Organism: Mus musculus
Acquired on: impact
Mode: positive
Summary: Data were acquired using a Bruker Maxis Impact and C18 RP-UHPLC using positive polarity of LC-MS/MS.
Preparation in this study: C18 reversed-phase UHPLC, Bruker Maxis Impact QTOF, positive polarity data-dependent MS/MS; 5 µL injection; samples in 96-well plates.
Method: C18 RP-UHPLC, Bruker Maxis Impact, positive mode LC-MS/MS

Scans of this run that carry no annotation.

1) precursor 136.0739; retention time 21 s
82.0391 105
91.0529 293
92.0231 97
94.0386 198
107.0473 207
110.0333 999
117.0543 36
119.0333 984
120.0185 90

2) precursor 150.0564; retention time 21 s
80.0238 44
93.0068 40
107.0348 76
110.0336 230
128.0442 51
134.0434 92
135.0276 999
136.0325 32

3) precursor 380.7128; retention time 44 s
136.0596 136
162.0757 254
188.0549 170
192.0498 161
206.0653 104
234.0602 163
252.0708 999
253.0738 30

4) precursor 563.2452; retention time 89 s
120.0788 223
130.0479 76
147.0744 297
185.0906 42
196.0594 39
205.0959 44
213.0855 34
227.1013 108
244.1273 999
245.1306 118
320.1229 110
324.1196 55
359.1559 103
563.2414 33

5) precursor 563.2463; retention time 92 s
70.0651 37
120.0798 184
130.0472 80
147.0754 344
189.0872 131
205.0939 52
213.0888 31
217.0811 63
227.0996 70
244.0918 41
244.1275 999
245.1306 149
248.1334 37
282.1084 35
320.1218 115
324.1158 71
359.1582 88
563.2401 45

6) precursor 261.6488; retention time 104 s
84.0803 77
103.0526 127
110.0670 55
120.0789 999
121.0820 80
129.1012 50
130.0832 74
146.0602 56
147.1129 107
156.0988 45

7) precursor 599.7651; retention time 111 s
136.0739 999
173.0559 57
175.0666 110
203.0670 89
216.1358 45
234.1439 122
235.1404 102
251.0948 48
302.0943 123
320.1240 64
345.1750 111
348.1177 154
362.2010 50
366.1230 92
373.1321 101
433.2354 115
562.2795 64

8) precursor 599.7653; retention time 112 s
129.1018 52
136.0736 999
137.0760 91
173.0549 95
175.0714 77
223.1067 139
234.0992 46
234.1429 108
235.1424 73
245.0719 74
270.1072 50
302.0941 145
348.1190 145
349.1160 90
362.1997 73
366.1341 108
373.1243 92
433.2377 128

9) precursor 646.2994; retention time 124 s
86.0937 187
147.1112 219
183.1442 177
185.0894 743
196.0574 251
211.1423 111
213.0837 999
248.1600 458
326.1685 191
359.1910 145
377.2018 206
454.2282 132
506.2432 146
587.7827 212
588.2847 164
621.2709 142
644.0069 147
646.2982 209

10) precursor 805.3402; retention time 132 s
129.1004 406
213.0840 131
221.0939 35
226.1170 117
244.1281 195
245.1328 31
344.1275 70
355.1579 73
373.1712 115
415.1651 32
433.1765 339
434.1776 86
470.2251 52
561.2690 34
585.2513 95
586.2540 35
716.2938 88
805.3408 999

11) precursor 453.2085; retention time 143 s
120.0791 999
121.0826 103
140.0799 70
169.0931 64
175.1164 185
177.1004 773
178.1045 65
205.0955 147
212.1382 60
244.0899 75
255.1434 349
256.1466 70
272.1690 136
288.0809 138
326.1782 59
343.2077 243
344.2108 79
359.1163 66

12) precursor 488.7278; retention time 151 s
120.0792 999
121.0818 129
129.0635 60
140.0791 57
173.0522 57
175.1172 95
177.1008 134
191.1184 45
201.1217 49
205.0960 68
212.1363 45
229.1509 55
255.1440 303
272.1676 68
276.1339 70
288.0786 62
343.2063 212
458.2366 136

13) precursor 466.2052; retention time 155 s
70.0642 46
102.0547 78
119.0481 68
120.0790 253
129.1003 128
130.0842 69
136.0740 999
137.0776 107
147.1113 127
189.0851 62
201.1222 89
231.1099 68
249.1220 196
258.1421 86
265.1187 112
277.1157 98
279.1325 109
363.1841 113

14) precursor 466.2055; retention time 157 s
102.0541 53
110.0708 96
119.0476 98
120.0787 253
129.1004 82
130.0853 85
136.0739 999
137.0760 148
147.1094 110
189.0854 85
199.1050 52
217.0807 64
237.1332 51
249.1212 190
258.1408 123
265.1156 89
277.1171 89
363.1876 177

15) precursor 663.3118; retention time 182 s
145.0588 176
155.0792 119
175.1164 200
185.0891 80
187.1056 211
202.0794 146
268.1643 70
285.1180 100
303.1292 89
344.1465 136
361.1817 86
368.1563 133
386.1660 177
517.2053 76
531.2894 92
611.3144 92
628.3417 999
629.3449 303

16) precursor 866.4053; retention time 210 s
120.0789 72
147.1106 36
159.0899 92
261.1218 61
263.1008 67
316.1643 35
320.1229 53
333.1906 209
334.1938 39
376.1493 88
433.1702 100
434.2384 49
491.2604 132
492.2638 33
516.2083 63
534.2184 69
606.2900 40
866.4048 999

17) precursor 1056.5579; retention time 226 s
214.1149 94
284.1223 336
369.2124 133
397.2073 529
398.2083 95
496.2748 286
497.2386 99
497.2784 69
610.3196 234
611.3263 75
625.3173 227
709.3907 232
712.3491 86
838.4369 128
843.4454 873
844.4495 450
845.4448 118
1056.5594 999

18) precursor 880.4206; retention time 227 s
120.0790 153
159.0882 118
161.1259 83
261.1243 136
263.1002 114
347.2072 301
376.1497 143
433.1719 87
434.1669 54
448.2577 56
505.2751 149
516.2056 80
534.2123 60
620.3091 72
862.4155 60
877.4919 101
878.5045 109
880.4217 999

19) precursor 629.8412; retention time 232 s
70.0659 55
86.0953 102
120.0781 87
157.0968 93
173.1267 348
183.1464 55
185.0924 105
201.1216 487
229.1532 999
230.1559 114
231.0982 55
263.1361 303
270.1426 45
314.2056 214
316.1885 235
317.1877 69
401.2376 155
536.2324 202

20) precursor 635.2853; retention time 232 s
86.0950 60
136.0747 49
148.0031 40
201.1209 85
219.1468 48
229.1554 137
247.1431 47
263.1379 198
264.1396 69
392.2108 50
462.2684 58
520.2711 54
536.2363 999
537.2367 346
538.2394 105
554.2474 118
572.2584 150
573.2574 48

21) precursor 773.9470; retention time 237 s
126.0204 258
161.1310 32
319.2400 49
337.2513 226
338.2542 65
355.2621 137
356.2658 47
373.2744 46
450.2653 37
462.2669 683
463.2704 214
464.2678 61
480.2780 999
481.2809 313
482.2796 89
498.2889 147
499.2921 52
516.3008 45

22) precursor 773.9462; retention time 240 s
126.0203 312
161.1308 32
208.0619 32
319.2418 41
337.2515 190
338.2552 48
355.2625 143
356.2659 42
450.2668 31
462.2669 483
463.2704 140
464.2694 43
480.2779 999
481.2813 301
482.2803 85
498.2880 100
499.2907 31

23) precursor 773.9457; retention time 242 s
126.0203 325
208.0617 33
319.2408 40
337.2523 188
338.2556 50
355.2620 144
356.2658 42
462.2671 485
463.2705 146
464.2686 37
480.2785 999
481.2813 285
482.2786 84
498.2885 113
499.2927 39

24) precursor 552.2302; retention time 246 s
86.0945 10
120.0792 11
148.0035 31
229.1507 9
335.2371 10
411.2467 17
478.2600 45
479.2684 20
480.2623 8
500.2402 37
501.2448 9
516.2141 25
518.2515 39
534.2205 72
535.2232 32
536.2657 44
537.2682 11
552.2300 999

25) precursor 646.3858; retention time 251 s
86.0945 61
155.0795 87
199.1787 218
215.1375 999
216.1412 119
227.1736 297
228.1791 55
240.1698 45
268.1635 81
286.1764 132
301.1133 59
382.2078 114
400.1800 53
451.2277 45
497.2332 162
498.2439 48
552.2350 81
568.2744 112

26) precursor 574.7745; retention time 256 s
70.0656 240
86.0975 95
110.0699 317
120.0786 228
201.1215 168
229.1181 186
247.1096 999
248.1120 83
249.1008 87
267.1043 82
272.1291 87
285.1334 82
414.1769 313
529.2042 145
536.2332 569
537.2432 113
554.2476 369
555.2433 101

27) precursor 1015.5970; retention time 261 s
337.2515 142
338.2559 36
462.2668 999
463.2687 286
464.2744 100
480.2776 482
481.2805 149
482.2795 45
498.2881 244
499.2907 82
516.2983 92
517.3027 31

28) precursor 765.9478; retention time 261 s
126.0204 41
227.1417 56
319.2413 40
337.2514 275
338.2541 69
462.2676 999
463.2700 232
464.2767 112
480.2769 220
481.2809 70
498.2889 100
516.2987 36

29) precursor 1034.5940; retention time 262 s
337.2514 115
462.2670 999
463.2702 302
464.2681 86
480.2775 500
481.2809 161
482.2787 44
498.2883 313
499.2913 101
516.2988 116
517.3018 39
1031.5925 73
1032.5952 54

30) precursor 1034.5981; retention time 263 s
337.2514 114
462.2666 999
463.2703 310
464.2680 82
480.2774 486
481.2807 152
482.2786 46
498.2881 309
499.2914 99
516.2989 111
517.3013 37
1031.5919 69
1032.5956 50

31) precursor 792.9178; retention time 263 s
126.0207 42
227.1418 48
319.2430 49
337.2517 255
338.2541 84
462.2669 999
463.2716 317
464.2690 99
480.2761 205
481.2807 57
498.2888 68
500.2120 357
501.2169 112
518.2247 72
536.2373 54
538.2799 97
554.2475 154
555.2526 50

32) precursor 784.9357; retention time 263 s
148.0008 59
337.2522 229
338.2524 62
395.2560 77
413.2649 123
462.2669 999
463.2693 342
464.2679 85
480.2763 285
481.2811 82
484.2495 138
498.2874 97
502.2566 178
520.2720 252
521.2739 61
538.2797 759
539.2841 254
540.2819 68

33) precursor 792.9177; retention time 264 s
208.0616 44
319.2453 47
337.2529 270
338.2557 80
462.2673 999
463.2691 269
464.2668 89
480.2772 208
481.2846 58
498.2881 76
500.2123 265
501.2146 80
518.2233 109
520.2693 64
536.2337 56
538.2800 146
554.2458 146
555.2473 66

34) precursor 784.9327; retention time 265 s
148.0032 72
337.2503 273
413.2633 111
462.2677 999
463.2688 367
464.2650 81
480.2766 308
481.2790 73
484.2483 131
485.2568 61
498.2859 131
502.2586 157
503.2588 70
520.2688 279
521.2726 118
538.2808 675
539.2838 211
540.2811 92

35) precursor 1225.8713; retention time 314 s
355.2622 550
356.2654 139
373.2729 999
374.2762 253
375.2788 34
391.2834 75
799.5728 84
800.5759 42
817.5833 280
818.5870 143
819.5893 38

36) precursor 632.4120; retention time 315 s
245.1510 39
337.2534 72
355.2625 999
356.2664 257
357.2687 44
373.2691 95
374.2758 35
429.2288 46
431.2735 42
447.2417 295
448.2432 58
465.2498 515
466.2562 152
467.2615 48
483.2615 75

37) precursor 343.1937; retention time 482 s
71.9522 32
183.0277 26
229.0873 25
283.1263 27
343.1936 999

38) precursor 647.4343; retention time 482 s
343.1935 999
344.1958 224
361.2034 286
362.2067 70

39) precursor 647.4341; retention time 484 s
343.1920 999
344.1971 208
345.2373 40
361.2044 275
362.2083 56

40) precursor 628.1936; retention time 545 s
73.0462 58
223.0626 571
224.0627 131
225.0404 250
281.0482 172
285.0095 378
286.0098 98
299.0614 508
300.0628 90
355.0682 999
356.0679 344
357.0680 243
359.0275 252
371.1026 213
372.1064 59
373.0956 66
429.0908 86
625.0408 68

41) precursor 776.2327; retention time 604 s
223.0623 236
225.0435 123
281.0489 110
285.0092 183
297.0822 90
299.0594 446
300.0628 237
341.0169 103
355.0679 999
356.0701 340
357.0655 245
359.0287 346
360.0281 72
371.0999 324
372.1018 99
429.0871 163
430.0865 105
431.0835 87
